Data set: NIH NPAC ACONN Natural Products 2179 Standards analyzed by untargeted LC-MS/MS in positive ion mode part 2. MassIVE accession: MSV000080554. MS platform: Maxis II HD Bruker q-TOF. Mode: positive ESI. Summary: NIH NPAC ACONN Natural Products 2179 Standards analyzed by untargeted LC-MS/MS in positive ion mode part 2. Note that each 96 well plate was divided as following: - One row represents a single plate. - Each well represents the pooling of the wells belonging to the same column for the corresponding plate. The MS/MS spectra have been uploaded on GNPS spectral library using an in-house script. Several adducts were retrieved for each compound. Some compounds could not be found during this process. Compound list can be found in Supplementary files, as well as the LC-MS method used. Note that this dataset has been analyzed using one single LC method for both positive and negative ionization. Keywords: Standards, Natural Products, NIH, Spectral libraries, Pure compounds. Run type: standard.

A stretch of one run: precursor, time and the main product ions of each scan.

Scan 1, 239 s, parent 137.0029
#ProductMz	rel. int.
77.9877	22
80.0158	11
86.9921	78
87.9264	6
88.0002	8
91.9465	5
95.0099	100
95.9990	49
96.9993	5
100.9812	5
101.9993	8
104.0134	39
108.0139	5
125.0125	11

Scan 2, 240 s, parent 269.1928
#ProductMz	rel. int.
117.0694	8
129.0700	10
141.0729	16
143.0870	14
144.0584	13
145.0651	41
153.0718	7
156.0962	21
157.0650	56
158.0734	26
159.0815	29
165.0716	13
169.0660	26
169.1003	10
170.0726	12
171.0816	31
171.1176	7
182.0699	7
183.0819	15
184.0875	14
185.0780	6
185.0952	7
197.0985	9
198.1042	7
199.1136	100
200.1235	9
211.1132	14
212.1148	6
213.1284	45
214.1342	7
215.1443	8
225.1242	7
227.1416	14
239.1423	18
241.1596	7
269.1908	65

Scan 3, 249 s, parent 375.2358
#ProductMz	rel. int.
91.0537	33
105.0474	29
105.0723	55
142.0783	30
143.0875	40
155.0859	51
156.0957	71
157.1040	40
169.1031	66
170.1109	39
171.1170	33
179.0854	44
180.0932	30
181.1023	100
182.1074	33
183.1194	52
185.1342	96
193.1013	41
194.1082	56
195.1175	65
196.1236	34
206.1123	47
207.1150	81
209.1326	84
210.1404	40
211.1491	30
220.1265	35
223.1479	80
224.1574	62
225.1661	95
233.1340	36
235.1490	35
238.1739	38
249.1629	47
264.1892	35
375.2330	85

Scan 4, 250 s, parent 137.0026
#ProductMz	rel. int.
77.9902	30
86.0007	14
86.9930	29
87.9942	17
94.9860	19
95.0090	100
95.9980	47
104.0151	71
105.0079	19
116.0054	10
120.0060	9
125.0061	24

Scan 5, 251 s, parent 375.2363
#ProductMz	rel. int.
91.0567	35
142.0804	33
143.0822	38
144.0944	27
155.0880	22
157.1007	63
165.0716	23
169.1015	30
170.1089	28
171.1173	20
179.0874	37
181.1009	47
183.1174	39
185.1315	47
192.0960	21
193.1021	100
194.1095	50
195.1154	56
196.1236	38
197.1315	33
204.1003	23
206.1118	22
207.1175	45
208.1202	22
209.1321	47
210.1365	36
217.1008	23
223.1485	72
224.1553	26
225.1670	57
233.1338	27
235.1488	38
238.1746	22
249.1647	67
263.1768	26
375.2337	44

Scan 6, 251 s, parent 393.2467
#ProductMz	rel. int.
79.0524	34
91.0502	24
105.0330	38
105.0702	34
129.0721	43
130.0729	28
131.0906	39
133.0652	55
141.0689	26
143.0857	40
156.0928	67
157.1016	88
169.1005	38
171.1166	100
179.0872	29
181.0993	57
183.1182	57
185.1358	31
193.1059	66
195.1147	42
197.1299	22
203.1415	28
211.1436	33
213.1741	23
218.1079	23
219.1183	24
221.1326	23
225.1670	37
243.1745	43
247.1101	23
247.1584	31
249.1642	39
251.1802	58
253.2031	26
259.1518	29
375.2323	48

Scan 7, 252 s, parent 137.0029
#ProductMz	rel. int.
77.9875	20
78.9909	7
86.0048	19
86.9917	65
87.9297	10
95.0090	100
95.9792	6
95.9997	28
102.9685	8
104.0141	22
105.9401	5
116.0069	13
120.9657	5

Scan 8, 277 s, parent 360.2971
#ProductMz	rel. int.
79.0199	100
79.0567	3
82.0688	2
83.0873	3
86.0596	3
95.0869	3
97.0919	4
97.1034	5
100.1135	3
105.0353	2
114.1225	2
128.1077	2
149.1322	3
156.1379	4
163.1487	5
170.1568	2
177.1729	3
195.1743	2
198.1773	2
240.2680	2
247.2413	10
264.2755	3
265.2520	17
271.8909	3
282.2815	71
283.2870	9
302.0158	2

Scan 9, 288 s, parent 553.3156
#ProductMz	rel. int.
91.0561	2
175.0155	5
188.0340	2
223.0663	3
225.0453	16
227.0246	3
234.9850	3
245.3106	4
250.9303	3
251.0007	3
251.0479	87
252.0475	9
253.0546	3
269.0601	4
285.0100	2
299.0614	3
307.1104	53
308.1113	6
355.0719	3
363.1719	100
364.1793	17
371.1086	2
419.2347	60
419.4140	2
420.2424	13
420.8153	2
437.2553	2
455.4754	2
475.3016	41
476.3041	10

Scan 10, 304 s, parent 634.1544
#ProductMz	rel. int.
76.0459	2
91.0564	2
116.9726	2
133.9807	3
158.9662	3
167.0726	2
175.1133	2
177.0032	2
187.1153	2
225.0462	3
240.9212	2
253.1012	3
255.1065	2
259.0499	4
283.2483	3
291.1583	3
300.0593	2
301.0625	2
312.2286	2
317.2099	2
318.2097	2
339.1093	2
358.0934	2
363.7878	2
364.2004	2
364.2460	44
365.1454	2
365.2502	25
366.2513	4
378.1995	2
528.1236	2
544.7867	3
605.7245	2
620.1406	3
632.5488	3
634.1526	100

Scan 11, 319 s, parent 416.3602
#ProductMz	rel. int.
71.0836	7
72.0807	8
79.0195	100
93.0689	10
95.0857	7
97.0997	10
107.0845	11
109.1015	7
114.0960	6
118.0786	11
119.0833	5
120.0874	11
123.1171	5
128.1097	6
133.0903	6
140.1214	4
152.1527	6
239.2414	8
299.0582	6
304.3287	7
321.3272	12
338.2776	4
338.3470	74
338.8620	12
339.3530	7
339.8303	2
340.1322	4
349.2393	2
395.1508	5
409.9057	4

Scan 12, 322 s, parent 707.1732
#ProductMz	rel. int.
73.0464	1
91.0558	1
121.1097	1
144.0697	1
165.0985	1
167.0550	1
169.0514	1
225.0431	1
225.0741	1
227.0418	1
285.0131	1
287.0070	1
299.0666	1
300.0491	1
301.0568	1
303.0538	1
357.0748	1
359.0602	1
360.0320	1
361.0297	1
371.1656	1
375.0971	1
433.0822	1
437.2233	1
447.1113	1
659.6630	1
707.1727	100
